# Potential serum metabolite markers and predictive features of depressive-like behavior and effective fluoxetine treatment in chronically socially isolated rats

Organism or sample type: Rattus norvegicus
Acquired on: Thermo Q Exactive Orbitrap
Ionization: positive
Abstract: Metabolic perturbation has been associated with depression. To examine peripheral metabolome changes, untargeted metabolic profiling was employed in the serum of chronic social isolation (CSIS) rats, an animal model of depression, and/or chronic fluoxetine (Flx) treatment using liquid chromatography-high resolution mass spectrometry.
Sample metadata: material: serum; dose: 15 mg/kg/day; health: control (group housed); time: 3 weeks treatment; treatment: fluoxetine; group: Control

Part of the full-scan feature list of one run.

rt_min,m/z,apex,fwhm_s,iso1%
6.06,83.080,6.9e4,27,-
6.06,202.071,5.7e4,23,-
6.06,82.042,4.6e4,139,-
6.06,82.053,4.5e4,86,-
6.06,174.076,4.5e4,43,-
6.06,100.072,3.8e4,37,-
6.06,258.097,3.6e4,36,-
6.06,93.045,3.1e4,57,-
6.12,316.136,1.1e6,17,12
6.12,174.112,1.0e6,20,8
6.12,128.107,8.1e5,20,8
6.12,83.058,7.2e5,33,-
6.12,258.133,4.4e5,17,-
6.12,358.294,2.6e5,13,-
6.12,325.052,2.4e5,23,20
6.12,230.138,2.3e5,20,-
6.12,73.537,1.4e5,20,-
6.12,248.148,1.2e5,20,-
6.12,300.168,1.0e5,17,-
6.12,156.065,9.7e4,13,-
6.12,198.112,8.9e4,20,-
6.12,85.028,8.1e4,27,-
6.12,228.159,6.2e4,30,-
6.12,283.160,5.5e4,37,-
6.12,181.129,5.5e4,20,-
6.12,315.094,4.5e4,17,-
6.12,182.009,4.3e4,80,-
6.12,212.128,4.2e4,33,-
6.12,378.240,4.1e4,17,-
6.12,100.039,3.8e4,143,-
6.12,309.126,3.2e4,66,-
6.12,101.072,2.9e4,37,-
6.12,205.097,2.5e4,13,-
6.12,186.112,2.2e4,20,-
6.18,303.070,4.9e5,23,13
6.18,365.191,2.0e5,13,-
6.18,274.110,1.5e5,13,-
6.18,294.176,1.1e5,23,-
6.18,323.153,9.4e4,27,-
6.18,290.268,8.8e4,17,-
